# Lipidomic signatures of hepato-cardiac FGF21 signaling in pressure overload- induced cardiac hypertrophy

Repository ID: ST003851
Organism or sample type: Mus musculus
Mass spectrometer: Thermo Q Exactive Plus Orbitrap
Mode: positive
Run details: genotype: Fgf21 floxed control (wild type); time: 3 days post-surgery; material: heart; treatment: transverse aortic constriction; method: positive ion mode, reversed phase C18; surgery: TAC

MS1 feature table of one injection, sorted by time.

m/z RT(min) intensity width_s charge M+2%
850.591 5.27 1.2e5 12 - -
807.573 5.30 5.9e5 8 - -
765.527 5.30 3.6e5 4 - -
902.551 5.30 3.0e5 5 1 -
990.770 5.30 2.2e5 8 - -
842.056 5.30 2.1e5 9 - -
1106.780 5.30 2.0e5 7 - -
1256.337 5.30 1.8e5 9 - -
714.542 5.30 1.1e5 6 - -
435.262 5.30 9.5e4 7 - -
495.888 5.31 1.3e6 7 2 -
419.312 5.31 7.6e5 7 2 -
553.894 5.31 7.6e5 13 - -
808.587 5.31 7.5e5 7 1 -
207.766 5.31 7.4e5 7 - -
1273.807 5.31 4.2e5 9 1 46
207.763 5.31 3.4e5 7 - -
788.555 5.31 3.1e5 8 1 -
834.527 5.31 3.1e5 14 - -
831.348 5.31 2.0e5 8 - -
1307.798 5.31 1.4e5 8 2 -
208.016 5.31 1.0e5 5 - -
232.154 5.31 7.6e4 55 - -
575.502 5.32 1.2e6 6 1 11
837.614 5.32 7.9e5 8 1 -
835.528 5.32 3.1e5 7 1 -
829.781 5.32 2.8e5 9 - -
849.535 5.32 2.3e5 10 2 -
1265.323 5.32 1.5e5 9 - -
542.565 5.32 1.2e5 40 - -
207.514 5.32 8.7e4 7 - -
859.025 5.34 2.9e5 10 2 -
331.262 5.34 2.1e5 6 - -
1256.838 5.34 1.9e5 9 2 -
651.534 5.34 1.3e5 5 - -
394.352 5.34 7.7e4 53 - -
1274.309 5.35 5.3e5 9 2 -
1267.331 5.35 2.4e5 12 - -
783.560 5.35 1.8e5 8 - -
434.760 5.35 1.5e5 9 - -
549.487 5.35 1.2e5 8 - -
794.556 5.35 9.7e4 4 - -
170.096 5.35 8.4e4 178 - -
742.536 5.37 3.4e5 7 - -
1308.803 5.37 2.1e5 10 - -
1268.833 5.37 1.5e5 11 - -
1264.822 5.37 1.4e5 10 - -
774.506 5.37 1.1e5 5 - -
928.591 5.37 1.0e5 4 - -
168.102 5.37 7.7e4 51 - -
584.472 5.37 6.5e4 19 - -
874.606 5.39 2.9e5 19 - -
1304.287 5.39 1.2e5 6 - -
1302.787 5.39 1.1e5 5 2 -
169.170 5.40 1.0e6 54 - -
762.542 5.40 1.0e6 8 1 12
868.522 5.40 5.3e5 19 1 -
853.047 5.40 2.6e5 7 - -
933.493 5.40 2.2e5 18 1 -
853.532 5.40 2.0e5 18 - -
893.023 5.40 7.8e4 6 - -
167.154 5.41 8.3e5 58 - -
826.537 5.41 2.3e5 10 1 -
920.537 5.41 1.6e5 11 1 -
195.122 5.41 1.6e5 6 - -
1001.478 5.41 7.8e4 8 - -
752.519 5.42 3.8e5 9 1 -
875.610 5.42 1.6e5 10 - -
789.596 5.42 1.2e5 6 - -
1303.789 5.42 1.2e5 7 1 -
171.149 5.45 5.1e5 25 - -
937.527 5.45 1.9e5 11 1 -
788.590 5.45 1.5e5 8 - -
963.679 5.45 1.4e5 10 1 -
891.633 5.45 8.9e4 7 - -
910.510 5.45 6.2e4 7 1 -
838.534 5.46 3.8e5 7 1 18
862.603 5.46 1.5e5 9 1 -
348.325 5.46 6.3e4 54 - -
601.518 5.48 1.3e6 7 1 9
1034.796 5.48 9.0e5 6 1 24
878.573 5.48 6.3e5 7 1 -
345.603 5.48 4.2e5 5 3 -
861.546 5.48 3.3e5 6 1 14
838.603 5.48 7.7e4 9 1 -
711.541 5.49 2.5e5 7 1 -
883.530 5.49 2.0e5 7 1 -
790.575 5.49 1.4e5 13 - -
637.518 5.49 8.3e4 6 - -
714.542 5.49 6.6e4 19 - -
914.574 5.49 6.5e4 4 - -
195.122 5.51 1.7e5 19 - -
791.543 5.51 1.0e5 8 - -
820.528 5.51 1.0e5 6 1 -
225.209 5.51 9.2e4 11 - -
211.193 5.51 6.3e4 9 - -
721.585 5.52 2.7e5 9 1 -
288.180 5.52 6.9e4 51 - -
881.601 5.54 2.0e5 6 - -
844.506 5.54 1.2e5 7 1 -
